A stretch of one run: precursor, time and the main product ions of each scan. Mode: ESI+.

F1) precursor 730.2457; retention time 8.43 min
81.0298 | 238 / 133.0867 | 871 / 185.1061 | 211 / 221.0829 | 240 / 225.0596 | 194 / 247.1600 | 262 / 299.0838 | 213 / 356.0652 | 218 / 371.1080 | 504 / 372.1006 | 206 /
373.1044 | 204 / 430.0940 | 548 / 447.1456 | 189 / 473.4545 | 279 / 711.5729 | 257 / 719.0682 | 196 / 728.5839 | 664 / 730.2489 | 999

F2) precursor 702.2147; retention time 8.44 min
223.0638 | 441 / 267.0000 | 260 / 281.0527 | 277 / 285.0114 | 179 / 297.0834 | 242 / 299.0629 | 336 / 341.0200 | 286 / 355.0696 | 706 / 356.0709 | 214 / 359.0247 | 224 /
371.1018 | 999 / 372.1034 | 331 / 373.1006 | 201 / 429.0909 | 328 / 430.0908 | 175 / 445.1183 | 674 / 446.1199 | 194 / 447.1201 | 171

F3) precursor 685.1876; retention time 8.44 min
207.0330 | 191 / 223.0627 | 394 / 225.0485 | 139 / 281.0504 | 203 / 285.0088 | 193 / 299.0583 | 172 / 341.0120 | 289 / 342.0192 | 129 / 355.0709 | 999 / 356.0715 | 309 /
359.0279 | 399 / 371.1003 | 735 / 372.0995 | 375 / 373.1056 | 151 / 429.0946 | 555 / 430.0914 | 214 / 445.1228 | 452 / 446.1271 | 161

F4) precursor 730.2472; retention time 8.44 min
195.1397 | 142 / 291.2194 | 151 / 314.1830 | 163 / 342.0092 | 139 / 355.0714 | 370 / 357.0699 | 156 / 373.1044 | 171 / 401.9936 | 187 / 402.9971 | 137 / 430.0841 | 128 /
447.2849 | 133 / 495.3452 | 128 / 547.4516 | 133 / 601.4138 | 132 / 667.4747 | 133 / 727.6129 | 139 / 728.5887 | 468 / 730.2415 | 999

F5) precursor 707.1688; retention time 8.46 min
181.1195 | 57 / 197.0762 | 68 / 207.0322 | 59 / 266.9999 | 106 / 281.0496 | 57 / 299.0628 | 139 / 355.0810 | 57 / 356.0674 | 84 / 357.0709 | 118 / 361.0379 | 68 /
372.0974 | 82 / 373.1043 | 64 / 374.0971 | 97 / 487.2657 | 57 / 534.9713 | 71 / 705.4614 | 98 / 705.5225 | 83 / 707.1661 | 999

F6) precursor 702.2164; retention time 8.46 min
117.0901 | 206 / 223.0615 | 373 / 266.9982 | 360 / 281.0481 | 320 / 297.0829 | 247 / 300.0544 | 240 / 302.0565 | 161 / 341.0239 | 181 / 355.0684 | 999 / 356.0750 | 192 /
359.0281 | 360 / 371.1017 | 716 / 372.0970 | 361 / 429.0868 | 163 / 445.1159 | 442 / 446.1199 | 230 / 447.1128 | 225 / 702.2136 | 175

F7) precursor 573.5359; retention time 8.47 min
157.1037 | 51 / 184.9890 | 62 / 207.0969 | 96 / 208.1383 | 48 / 315.2219 | 58 / 359.2026 | 76 / 403.2116 | 83 / 432.3784 | 53 / 459.9560 | 71 / 461.2435 | 61 /
465.3548 | 59 / 500.4516 | 130 / 501.4488 | 82 / 502.4601 | 164 / 533.3392 | 46 / 557.3824 | 52 / 570.3867 | 50 / 573.5332 | 999

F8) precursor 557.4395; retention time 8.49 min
101.0668 | 106 / 110.0598 | 76 / 163.0766 | 105 / 179.1030 | 80 / 207.0978 | 178 / 239.1300 | 76 / 251.0409 | 80 / 279.2274 | 83 / 283.1513 | 91 / 292.1994 | 111 /
339.2813 | 76 / 390.2614 | 77 / 449.3559 | 167 / 450.3585 | 136 / 525.4142 | 293 / 526.4106 | 154 / 555.4202 | 143 / 557.4404 | 999

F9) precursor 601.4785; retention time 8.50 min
97.1044 | 414 / 123.1183 | 675 / 175.0946 | 397 / 179.0020 | 811 / 180.0034 | 722 / 183.1372 | 410 / 194.9942 | 679 / 196.9981 | 414 / 199.0192 | 496 / 199.9916 | 410 /
281.1027 | 414 / 396.2995 | 414 / 427.2016 | 423 / 435.2826 | 431 / 528.4699 | 555 / 559.4542 | 427 / 599.4589 | 705 / 599.5503 | 999

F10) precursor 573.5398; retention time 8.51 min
123.1148 | 101 / 152.0833 | 69 / 185.1510 | 48 / 187.0233 | 49 / 205.1116 | 52 / 241.2131 | 58 / 279.0901 | 59 / 389.3714 | 47 / 390.4042 | 61 / 434.3976 | 89 /
472.4355 | 51 / 474.4555 | 48 / 475.4196 | 53 / 500.4422 | 349 / 501.4497 | 122 / 502.4607 | 98 / 513.7925 | 47 / 573.5317 | 999

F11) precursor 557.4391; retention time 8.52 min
149.1202 | 344 / 163.0714 | 705 / 177.0873 | 733 / 240.1352 | 435 / 251.0396 | 457 / 257.2035 | 485 / 287.1199 | 395 / 302.0388 | 435 / 311.2946 | 356 / 324.9679 | 378 /
348.6533 | 389 / 427.3007 | 463 / 486.4287 | 999 / 487.4578 | 412 / 501.3049 | 514 / 513.3483 | 536 / 554.5312 | 463 / 555.4348 | 468

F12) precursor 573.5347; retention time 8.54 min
125.0681 | 64 / 179.1751 | 64 / 197.1010 | 57 / 214.0598 | 74 / 289.1042 | 72 / 344.9307 | 57 / 345.1860 | 60 / 389.9531 | 64 / 401.2268 | 123 / 430.4374 | 74 /
434.3937 | 88 / 476.2943 | 59 / 500.4445 | 175 / 501.4500 | 107 / 502.4571 | 103 / 513.3304 | 79 / 535.3350 | 92 / 573.5330 | 999

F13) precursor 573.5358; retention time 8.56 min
123.1207 | 195 / 164.0732 | 95 / 249.2219 | 86 / 341.3000 | 124 / 407.4066 | 83 / 420.2320 | 105 / 434.4008 | 146 / 436.4176 | 93 / 437.4258 | 93 / 478.0505 | 93 /
500.4423 | 602 / 501.4500 | 234 / 502.4539 | 122 / 553.4371 | 134 / 553.5956 | 92 / 571.4282 | 98 / 571.5129 | 111 / 573.5400 | 999

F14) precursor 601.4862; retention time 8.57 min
101.0693 | 104 / 123.1159 | 96 / 139.0885 | 98 / 163.1476 | 104 / 178.9982 | 231 / 180.9818 | 155 / 209.1890 | 103 / 212.0801 | 97 / 249.0780 | 234 / 283.0834 | 113 /
344.2881 | 103 / 387.2917 | 119 / 529.3839 | 106 / 533.3814 | 102 / 581.4833 | 96 / 599.2980 | 99 / 599.5558 | 237 / 601.4867 | 999

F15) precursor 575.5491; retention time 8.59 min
120.9990 | 40 / 123.1149 | 161 / 219.1692 | 46 / 238.1800 | 38 / 247.1959 | 34 / 252.9783 | 34 / 434.4045 | 61 / 436.4088 | 58 / 445.3988 | 39 / 500.4460 | 70 /
501.4552 | 52 / 502.4626 | 248 / 503.4571 | 52 / 520.4367 | 43 / 550.3224 | 48 / 573.5302 | 681 / 573.5822 | 39 / 575.5466 | 999

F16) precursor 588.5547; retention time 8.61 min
84.0426 | 95 / 123.1183 | 232 / 151.0992 | 74 / 227.2020 | 104 / 249.2203 | 71 / 263.2343 | 87 / 448.4195 | 187 / 475.2992 | 90 / 486.4717 | 80 / 487.4995 | 69 /
492.3813 | 71 / 514.4589 | 680 / 516.4681 | 86 / 517.4980 | 125 / 569.9924 | 84 / 571.4471 | 72 / 586.3950 | 75 / 588.5493 | 999

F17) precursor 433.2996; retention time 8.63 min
159.1130 | 77 / 179.0024 | 539 / 180.9761 | 108 / 180.9986 | 74 / 194.9930 | 187 / 197.0143 | 74 / 198.9875 | 80 / 199.0116 | 105 / 210.9899 | 102 / 213.0082 | 60 /
229.0035 | 195 / 233.0835 | 69 / 263.0929 | 81 / 281.0981 | 63 / 282.1156 | 63 / 373.3524 | 72 / 431.1787 | 249 / 433.2966 | 999

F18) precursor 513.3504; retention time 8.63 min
111.1177 | 176 / 123.1130 | 210 / 153.0822 | 138 / 178.1190 | 130 / 183.1712 | 152 / 195.1330 | 172 / 213.0690 | 132 / 251.0443 | 161 / 289.0976 | 320 / 324.8557 | 129 /
345.1611 | 458 / 346.1610 | 208 / 363.1645 | 174 / 401.2172 | 999 / 457.2838 | 566 / 458.2784 | 223 / 472.3931 | 136 / 498.4223 | 145

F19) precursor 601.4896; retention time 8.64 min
99.0837 | 83 / 162.0947 | 80 / 162.9679 | 101 / 178.9987 | 236 / 180.9793 | 143 / 182.9965 | 82 / 195.0013 | 111 / 213.0126 | 127 / 221.2005 | 107 / 263.0912 | 105 /
311.1637 | 88 / 313.1846 | 91 / 320.1808 | 81 / 427.4050 | 96 / 444.4003 | 80 / 470.3478 | 92 / 485.3194 | 89 / 601.4852 | 999

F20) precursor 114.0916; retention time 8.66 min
113.0725 | 191 / 113.8327 | 50 / 114.0915 | 999 / 114.2790 | 27 / 114.3937 | 12 / 114.4277 | 49

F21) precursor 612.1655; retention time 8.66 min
207.0343 | 234 / 209.0112 | 173 / 223.0632 | 561 / 225.0521 | 211 / 281.0494 | 460 / 282.0501 | 252 / 297.0836 | 676 / 298.0837 | 431 / 299.0576 | 556 / 355.0692 | 999 /
356.0666 | 206 / 371.1045 | 202 / 372.0974 | 183 / 373.0960 | 244 / 595.1193 | 174 / 610.4763 | 290 / 610.5712 | 169 / 612.1582 | 264

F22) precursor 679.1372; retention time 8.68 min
79.0192 | 169 / 95.0842 | 131 / 97.1000 | 145 / 133.0175 | 132 / 152.0791 | 135 / 239.0005 | 114 / 248.9855 | 119 / 259.0523 | 111 / 310.0200 | 109 / 327.1935 | 146 /
389.0979 | 111 / 399.1198 | 119 / 439.1343 | 109 / 479.3454 | 126 / 480.9913 | 137 / 621.3597 | 135 / 623.4005 | 117 / 679.1356 | 999

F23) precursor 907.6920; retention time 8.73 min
164.9834 | 138 / 180.9983 | 103 / 224.9904 | 99 / 249.0855 | 100 / 263.0883 | 114 / 307.2112 | 146 / 433.2998 | 821 / 434.3001 | 340 / 475.4021 | 113 / 577.3922 | 104 /
601.4885 | 999 / 602.4855 | 426 / 603.4891 | 187 / 729.5318 | 113 / 745.5877 | 203 / 746.5782 | 197 / 748.5717 | 95 / 889.6814 | 153

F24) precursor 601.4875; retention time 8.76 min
164.9869 | 229 / 179.0006 | 315 / 180.9853 | 173 / 195.0002 | 323 / 195.9994 | 134 / 197.0137 | 156 / 210.9885 | 122 / 229.0021 | 164 / 233.0483 | 129 / 249.0893 | 158 /
263.0952 | 100 / 267.0854 | 156 / 268.0922 | 121 / 283.0903 | 101 / 373.2072 | 103 / 541.3588 | 113 / 599.5468 | 267 / 601.4913 | 999

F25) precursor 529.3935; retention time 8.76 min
97.1017 | 251 / 105.0025 | 347 / 126.1105 | 271 / 165.1617 | 220 / 167.1838 | 185 / 239.1953 | 450 / 293.1420 | 182 / 343.2041 | 244 / 350.2397 | 185 / 359.1749 | 185 /
415.2369 | 467 / 416.2461 | 263 / 472.3101 | 235 / 473.4062 | 201 / 526.4679 | 297 / 527.3150 | 211 / 527.3639 | 999 / 529.3943 | 673

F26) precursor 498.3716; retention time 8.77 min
159.0214 | 296 / 160.0235 | 50 / 215.0836 | 999 / 216.0855 | 71 / 271.1461 | 637 / 272.1499 | 86 / 383.2685 | 46 / 439.3348 | 493 / 440.3378 | 132

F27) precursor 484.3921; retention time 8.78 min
95.0868 | 234 / 111.1152 | 258 / 121.1080 | 288 / 125.1289 | 258 / 157.1163 | 545 / 159.0238 | 661 / 202.0343 | 394 / 212.1722 | 210 / 215.0830 | 999 / 271.1390 | 293 /
280.2445 | 273 / 299.2389 | 225 / 371.1815 | 208 / 439.3332 | 471 / 440.3279 | 302 / 452.3212 | 300 / 453.3367 | 225 / 457.3365 | 208

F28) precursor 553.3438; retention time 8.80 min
101.0704 | 133 / 253.2512 | 90 / 257.2140 | 255 / 313.3226 | 83 / 355.2849 | 169 / 441.2054 | 121 / 497.2831 | 999 / 498.2815 | 419 / 513.4315 | 79 / 518.9860 | 83 /
537.4524 | 159 / 538.4455 | 121 / 550.6069 | 89 / 551.3931 | 107 / 551.5262 | 92 / 551.6100 | 91 / 551.6418 | 126 / 553.3471 | 141

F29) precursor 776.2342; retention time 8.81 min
223.0650 | 287 / 266.9984 | 376 / 281.0498 | 524 / 285.0108 | 246 / 297.0803 | 187 / 299.0605 | 362 / 341.0168 | 285 / 355.0692 | 999 / 356.0716 | 342 / 357.0648 | 173 /
359.0283 | 183 / 371.0995 | 979 / 372.1015 | 373 / 429.0883 | 383 / 445.1234 | 643 / 446.1218 | 155 / 503.1066 | 201 / 776.2325 | 250

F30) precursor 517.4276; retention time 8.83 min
96.0606 | 451 / 104.9981 | 708 / 112.1042 | 438 / 120.9875 | 442 / 207.2079 | 375 / 215.1851 | 392 / 281.0479 | 556 / 291.2002 | 750 / 299.0824 | 514 / 345.9763 | 392 /
403.2389 | 539 / 458.3101 | 422 / 499.4246 | 999 / 500.4160 | 426 / 504.1047 | 379 / 515.3464 | 535 / 515.4084 | 451 / 515.4438 | 523

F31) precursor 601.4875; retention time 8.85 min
111.1180 | 140 / 164.9856 | 126 / 178.9985 | 677 / 179.9576 | 173 / 194.9919 | 185 / 195.9965 | 168 / 197.0082 | 389 / 210.9911 | 202 / 213.0017 | 318 / 267.0928 | 186 /
282.1560 | 120 / 283.0566 | 119 / 363.1748 | 123 / 391.1928 | 129 / 503.3357 | 133 / 517.3801 | 119 / 599.5617 | 129 / 601.4883 | 999

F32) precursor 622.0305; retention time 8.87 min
224.9825 | 46 / 247.9328 | 75 / 248.9207 | 48 / 254.9303 | 43 / 274.9301 | 71 / 331.9670 | 46 / 343.0713 | 170 / 393.9750 | 64 / 399.1384 | 74 / 411.9735 | 45 /
455.2003 | 83 / 477.9935 | 39 / 539.9958 | 78 / 555.3895 | 49 / 567.3221 | 81 / 568.3259 | 50 / 619.4125 | 40 / 622.0269 | 999

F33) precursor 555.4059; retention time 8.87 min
135.0307 | 166 / 245.0897 | 148 / 254.1545 | 128 / 307.1951 | 138 / 312.1781 | 181 / 329.1758 | 171 / 334.2403 | 148 / 341.1802 | 272 / 359.1736 | 173 / 365.3456 | 150 /
386.2009 | 154 / 456.4594 | 152 / 460.4488 | 179 / 497.2712 | 158 / 552.4620 | 136 / 552.9073 | 209 / 553.3883 | 627 / 555.4049 | 999

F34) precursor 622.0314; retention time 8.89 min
124.1081 | 57 / 147.0689 | 49 / 185.1156 | 52 / 267.9388 | 73 / 269.9435 | 107 / 289.9409 | 64 / 290.9251 | 53 / 335.2144 | 62 / 393.9615 | 76 / 455.2107 | 56 /
456.2010 | 53 / 477.9839 | 70 / 479.0100 | 47 / 497.2878 | 125 / 511.2593 | 282 / 540.0117 | 83 / 567.3254 | 83 / 622.0327 | 999

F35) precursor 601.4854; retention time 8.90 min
177.0898 | 574 / 179.0031 | 172 / 180.9854 | 134 / 197.0131 | 230 / 198.9963 | 161 / 207.0987 | 312 / 283.1503 | 177 / 307.1134 | 153 / 313.2344 | 225 / 363.1786 | 138 /
475.2967 | 385 / 493.3900 | 153 / 528.4794 | 141 / 569.4321 | 368 / 570.4362 | 131 / 599.3882 | 118 / 599.5042 | 129 / 601.4815 | 999

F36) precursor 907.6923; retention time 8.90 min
164.9854 | 107 / 178.9999 | 239 / 223.1160 | 110 / 224.9891 | 186 / 239.0027 | 119 / 249.0907 | 160 / 307.2119 | 121 / 433.3009 | 639 / 434.2990 | 225 / 435.2976 | 114 /
475.3958 | 209 / 601.4875 | 999 / 602.4850 | 484 / 603.4912 | 182 / 745.5773 | 170 / 746.5886 | 194 / 747.5528 | 104 / 889.6744 | 160

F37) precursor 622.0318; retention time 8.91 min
101.0744 | 61 / 123.1148 | 39 / 178.0147 | 34 / 227.9172 | 36 / 249.9206 | 54 / 281.2418 | 44 / 287.9414 | 40 / 311.1578 | 40 / 335.2200 | 89 / 385.2011 | 70 /
433.3009 | 64 / 497.2728 | 57 / 511.2451 | 71 / 537.3080 | 38 / 540.0054 | 89 / 546.3599 | 40 / 620.4702 | 35 / 622.0281 | 999

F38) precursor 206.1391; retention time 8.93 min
76.0756 | 133 / 109.1001 | 84 / 148.0972 | 96 / 163.1131 | 68 / 163.1384 | 105 / 165.1095 | 125 / 170.1172 | 63 / 188.0815 | 95 / 188.1228 | 122 / 206.1364 | 999

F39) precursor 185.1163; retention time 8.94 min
98.9470 | 198 / 107.0845 | 273 / 117.9810 | 249 / 127.9827 | 467 / 179.9818 | 222 / 185.1150 | 999

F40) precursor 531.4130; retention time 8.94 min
97.0767 | 83 / 105.0019 | 224 / 106.0023 | 102 / 167.1739 | 88 / 169.1900 | 87 / 177.0266 | 123 / 178.0248 | 143 / 190.0771 | 84 / 241.2164 | 144 / 255.1459 | 95 /
273.1880 | 76 / 291.2023 | 298 / 345.2051 | 80 / 363.2173 | 999 / 364.2188 | 128 / 417.2550 | 107 / 488.4513 | 80 / 531.4116 | 283

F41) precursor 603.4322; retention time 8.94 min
178.9987 | 478 / 180.9758 | 127 / 194.9971 | 77 / 197.0105 | 82 / 229.0085 | 85 / 251.0610 | 73 / 363.1677 | 121 / 363.2192 | 81 / 475.2997 | 94 / 476.3127 | 92 /
489.2602 | 80 / 526.3508 | 74 / 530.5016 | 130 / 600.8634 | 74 / 601.3997 | 117 / 601.4844 | 999 / 601.5662 | 270 / 603.4263 | 155

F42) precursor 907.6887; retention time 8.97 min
178.9986 | 266 / 180.0010 | 64 / 213.0110 | 107 / 239.0061 | 61 / 249.0723 | 62 / 255.0023 | 112 / 307.2104 | 149 / 433.2986 | 515 / 434.2973 | 206 / 435.2898 | 86 /
475.3962 | 111 / 578.3977 | 98 / 601.4832 | 999 / 602.4880 | 300 / 603.4863 | 215 / 745.5876 | 153 / 746.5908 | 122 / 747.5693 | 80

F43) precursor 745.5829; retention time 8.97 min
224.9893 | 507 / 238.9651 | 769 / 239.0105 | 542 / 240.9802 | 830 / 254.9985 | 999 / 325.1100 | 484 / 327.0914 | 384 / 411.1666 | 430 / 426.2126 | 388 / 459.2432 | 392 /
504.1166 | 465 / 549.3049 | 573 / 660.4709 | 365 / 679.4415 | 519 / 679.4639 | 461 / 680.4470 | 715 / 701.4379 | 500 / 702.4417 | 569

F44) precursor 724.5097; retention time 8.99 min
193.1054 | 121 / 198.0999 | 72 / 382.1268 | 77 / 383.1492 | 89 / 493.2417 | 225 / 494.2604 | 113 / 511.2595 | 118 / 512.2716 | 73 / 549.3077 | 127 / 550.3200 | 78 /
567.3221 | 241 / 623.3771 | 173 / 624.3930 | 74 / 661.4407 | 157 / 679.4611 | 304 / 680.4529 | 277 / 681.4387 | 72 / 724.5085 | 999

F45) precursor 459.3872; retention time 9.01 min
85.1034 | 25 / 99.1169 | 37 / 105.0014 | 20 / 113.1303 | 29 / 169.1963 | 76 / 219.1768 | 16 / 220.1848 | 15 / 241.2180 | 99 / 242.2180 | 46 / 273.1890 | 271 /
273.2382 | 16 / 274.1908 | 56 / 275.1830 | 23 / 291.1992 | 46 / 293.2012 | 13 / 417.3722 | 12 / 457.3905 | 18 / 459.3857 | 999

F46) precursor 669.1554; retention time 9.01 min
190.9983 | 128 / 207.0307 | 221 / 225.0419 | 183 / 265.0280 | 170 / 267.0024 | 254 / 281.0504 | 519 / 285.0091 | 209 / 297.0810 | 145 / 299.0746 | 175 / 300.0677 | 205 /
355.0729 | 999 / 356.0732 | 451 / 357.0661 | 229 / 359.0342 | 148 / 371.1008 | 947 / 372.1023 | 398 / 429.0887 | 259 / 445.1247 | 157

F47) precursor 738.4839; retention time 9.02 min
101.0725 | 109 / 194.1673 | 90 / 207.1468 | 109 / 239.0952 | 120 / 381.1235 | 130 / 437.1838 | 108 / 439.2048 | 297 / 493.2494 | 126 / 511.2558 | 158 / 512.2584 | 94 /
512.2866 | 104 / 554.3822 | 86 / 567.3251 | 289 / 623.3917 | 188 / 624.3736 | 94 / 679.4486 | 999 / 680.4525 | 491 / 682.4502 | 105

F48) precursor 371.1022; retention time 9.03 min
149.0464 | 108 / 163.1478 | 59 / 177.1720 | 81 / 196.1517 | 72 / 266.9982 | 300 / 281.0494 | 151 / 285.0087 | 461 / 286.0132 | 118 / 286.2532 | 56 / 299.0683 | 84 /
300.0591 | 123 / 301.0545 | 61 / 339.0324 | 56 / 355.0709 | 999 / 356.0692 | 294 / 357.0771 | 128 / 369.3636 | 57 / 371.1000 | 145

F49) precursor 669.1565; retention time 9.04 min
223.0608 | 171 / 281.0527 | 295 / 285.0109 | 148 / 297.0824 | 129 / 299.0609 | 291 / 300.0599 | 125 / 341.0178 | 263 / 355.0708 | 999 / 356.0717 | 345 / 357.0674 | 182 /
359.0276 | 107 / 371.1046 | 517 / 372.0999 | 271 / 373.0962 | 161 / 429.0933 | 282 / 430.0918 | 159 / 431.0794 | 113 / 666.7069 | 108

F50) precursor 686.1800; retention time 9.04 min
207.0289 | 165 / 223.0654 | 438 / 225.0447 | 168 / 267.0015 | 237 / 281.0511 | 596 / 282.0497 | 185 / 285.0067 | 235 / 299.0593 | 295 / 341.0161 | 145 / 355.0690 | 999 /
356.0836 | 192 / 357.0564 | 277 / 371.0961 | 740 / 372.1072 | 218 / 373.0790 | 173 / 373.1027 | 157 / 429.0864 | 235 / 686.1777 | 377

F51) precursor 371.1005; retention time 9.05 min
95.0856 | 242 / 123.1114 | 180 / 137.1343 | 208 / 167.0586 | 172 / 217.1943 | 199 / 235.2312 | 201 / 266.9993 | 350 / 267.2678 | 335 / 268.0040 | 236 / 285.0190 | 365 /
309.2023 | 174 / 355.0664 | 999 / 356.0723 | 420 / 357.0720 | 182 / 369.3018 | 229 / 369.3365 | 208 / 369.3919 | 210 / 371.1043 | 342

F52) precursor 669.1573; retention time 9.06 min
151.0411 | 102 / 213.9950 | 110 / 221.0870 | 118 / 223.0596 | 159 / 267.0007 | 164 / 281.0530 | 514 / 297.0951 | 101 / 299.0570 | 228 / 344.0230 | 113 / 355.0703 | 999 /
356.0711 | 287 / 357.0649 | 113 / 371.1028 | 423 / 372.0985 | 127 / 373.1033 | 159 / 374.0816 | 220 / 389.4145 | 120 / 429.0877 | 151

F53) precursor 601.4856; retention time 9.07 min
164.9854 | 108 / 178.9991 | 304 / 193.0115 | 95 / 194.9923 | 86 / 213.0056 | 128 / 231.0185 | 86 / 249.0824 | 141 / 267.0861 | 116 / 281.1026 | 134 / 300.0591 | 86 /
403.2488 | 90 / 530.4987 | 175 / 531.4106 | 85 / 581.4848 | 105 / 582.4181 | 91 / 598.4924 | 88 / 599.5703 | 87 / 601.4863 | 999

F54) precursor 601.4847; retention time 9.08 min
137.1365 | 75 / 143.0325 | 64 / 162.9701 | 95 / 179.0049 | 58 / 179.9983 | 113 / 194.9999 | 85 / 196.9779 | 70 / 197.0116 | 67 / 211.0106 | 65 / 213.0006 | 68 /
229.0059 | 61 / 309.1588 | 57 / 487.3114 | 58 / 530.5017 | 96 / 599.4267 | 68 / 599.4954 | 102 / 599.5649 | 69 / 601.4891 | 999

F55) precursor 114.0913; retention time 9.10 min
86.0606 | 65 / 114.0921 | 999

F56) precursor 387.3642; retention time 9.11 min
107.0833 | 53 / 109.0853 | 69 / 120.0811 | 63 / 125.1302 | 154 / 138.1346 | 54 / 207.0347 | 60 / 219.2069 | 47 / 261.2243 | 53 / 263.1143 | 82 / 315.2980 | 44 /
328.0870 | 53 / 352.3160 | 60 / 368.3367 | 50 / 371.3318 | 48 / 371.3630 | 110 / 385.2260 | 62 / 385.3185 | 61 / 387.3642 | 999

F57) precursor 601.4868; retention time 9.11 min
111.1165 | 210 / 151.1443 | 170 / 166.9830 | 177 / 178.9988 | 939 / 180.9902 | 255 / 181.9758 | 231 / 194.9944 | 205 / 195.0649 | 173 / 196.9827 | 166 / 198.0109 | 165 /
213.0127 | 287 / 229.0027 | 443 / 437.2864 | 170 / 487.2893 | 168 / 531.4204 | 182 / 555.4305 | 198 / 599.4303 | 283 / 601.4823 | 999

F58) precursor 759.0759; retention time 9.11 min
135.0643 | 622 / 167.0538 | 286 / 192.1168 | 282 / 209.0802 | 402 / 210.9938 | 293 / 218.1144 | 286 / 253.0126 | 416 / 254.9679 | 402 / 255.0041 | 395 / 283.2385 | 409 /
429.4123 | 387 / 438.2870 | 282 / 602.3996 | 304 / 609.0270 | 304 / 678.4947 | 572 / 755.6916 | 300 / 757.5400 | 405 / 759.0756 | 999

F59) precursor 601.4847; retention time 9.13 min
131.0509 | 114 / 144.0681 | 131 / 178.9585 | 125 / 179.0003 | 164 / 181.0116 | 131 / 194.9908 | 166 / 198.0121 | 142 / 214.9824 | 185 / 268.0826 | 130 / 275.2679 | 116 /
281.1094 | 154 / 291.1686 | 117 / 469.2886 | 125 / 529.4760 | 165 / 531.3981 | 420 / 598.4804 | 114 / 599.4285 | 187 / 601.4856 | 999

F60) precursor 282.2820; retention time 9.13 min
240.2703 | 999 / 241.2918 | 471 / 265.2550 | 460

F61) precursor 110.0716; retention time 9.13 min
98.5120 | 198 / 99.5068 | 222 / 110.0718 | 999

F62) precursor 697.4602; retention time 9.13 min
165.1041 | 768 / 193.1596 | 501 / 252.0450 | 330 / 324.0959 | 310 / 419.2236 | 293 / 443.0999 | 508 / 475.3001 | 999 / 477.3029 | 452 / 527.2663 | 363 / 567.3283 | 300 /
624.3848 | 425 / 628.3641 | 300 / 651.4641 | 320 / 679.4557 | 811 / 680.4680 | 300 / 694.5640 | 577 / 695.4488 | 637 / 697.4656 | 603

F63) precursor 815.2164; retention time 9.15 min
221.0842 | 209 / 239.0937 | 121 / 240.0968 | 63 / 266.9990 | 113 / 281.0497 | 272 / 285.0069 | 80 / 295.1051 | 67 / 299.0614 | 353 / 300.0619 | 79 / 326.9659 | 75 /
341.0174 | 62 / 355.0694 | 999 / 356.0699 | 390 / 357.0699 | 162 / 359.0292 | 66 / 400.9892 | 65 / 429.0862 | 96 / 503.1101 | 103

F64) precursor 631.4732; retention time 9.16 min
101.0704 | 999 / 102.0722 | 286 / 103.0788 | 256 / 113.0608 | 325 / 178.9943 | 272 / 291.1956 | 165 / 402.4133 | 162 / 411.3531 | 184 / 443.4415 | 80 / 499.4401 | 151 /
531.4252 | 85 / 556.3391 | 154 / 569.5047 | 160 / 628.5668 | 242 / 628.7356 | 124 / 629.4202 | 198 / 629.4631 | 135 / 629.5807 | 228

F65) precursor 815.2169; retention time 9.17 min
207.0319 | 91 / 221.0829 | 201 / 239.0947 | 154 / 266.9989 | 147 / 281.0500 | 228 / 282.0528 | 75 / 285.0074 | 109 / 299.0617 | 438 / 326.9705 | 87 / 341.0160 | 128 /
355.0701 | 999 / 356.0731 | 272 / 357.0681 | 211 / 359.0293 | 77 / 415.0402 | 117 / 429.0890 | 170 / 503.1077 | 109 / 577.1265 | 105

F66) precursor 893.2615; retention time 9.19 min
99.0825 | 264 / 113.0571 | 381 / 207.0248 | 294 / 285.0094 | 424 / 295.1015 | 441 / 309.2325 | 271 / 355.0722 | 929 / 371.0958 | 334 / 372.0943 | 267 / 373.0998 | 324 /
396.0217 | 254 / 429.0923 | 999 / 474.9886 | 264 / 476.3466 | 257 / 503.1068 | 351 / 807.5743 | 287 / 851.5899 | 257 / 890.2648 | 324

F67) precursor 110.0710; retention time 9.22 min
92.0447 | 118 / 110.0721 | 999

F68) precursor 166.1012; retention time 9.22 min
120.0722 | 194 / 124.0900 | 179 / 125.0661 | 111 / 126.0685 | 146 / 149.0651 | 128 / 166.0991 | 999

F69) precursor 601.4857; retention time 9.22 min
109.1013 | 128 / 164.9857 | 346 / 176.9856 | 118 / 178.9983 | 361 / 180.9908 | 122 / 211.9932 | 122 / 229.0042 | 198 / 281.1005 | 214 / 317.1240 | 151 / 342.2134 | 142 /
415.2512 | 147 / 528.4963 | 115 / 581.4084 | 155 / 583.4227 | 123 / 583.4577 | 126 / 599.4171 | 155 / 599.5334 | 162 / 601.4804 | 999

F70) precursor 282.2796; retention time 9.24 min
114.0890 | 163 / 163.1489 | 223 / 222.1815 | 156 / 240.2748 | 119 / 247.2325 | 69 / 256.1242 | 106 / 265.1852 | 101 / 265.2523 | 253 / 282.2823 | 999

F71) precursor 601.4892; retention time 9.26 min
97.1046 | 108 / 164.9828 | 129 / 178.9988 | 487 / 180.9966 | 95 / 197.0143 | 123 / 214.9862 | 95 / 229.0043 | 193 / 249.0782 | 117 / 265.0815 | 100 / 281.1039 | 96 /
347.1579 | 93 / 363.1410 | 95 / 403.1961 | 84 / 413.2154 | 111 / 525.3655 | 85 / 528.4260 | 106 / 599.4213 | 522 / 601.4838 | 999

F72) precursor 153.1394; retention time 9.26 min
152.1021 | 101 / 152.1252 | 72 / 153.0892 | 170 / 153.1386 | 999

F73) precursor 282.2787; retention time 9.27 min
132.9612 | 90 / 166.0595 | 132 / 208.1250 | 174 / 213.1284 | 112 / 239.2576 | 107 / 240.2708 | 117 / 242.1294 | 110 / 247.2423 | 82 / 282.2760 | 999

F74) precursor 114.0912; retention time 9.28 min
113.0712 | 82 / 114.0914 | 999

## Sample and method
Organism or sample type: Homo sapiens
MS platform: maXis
This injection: method: C18 reverse phase, ESI positive, maXis; material: saliva; extract: methanol-water (4:1); clinical group: severe dental caries; dentition stage: Primary
Data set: Children Saliva
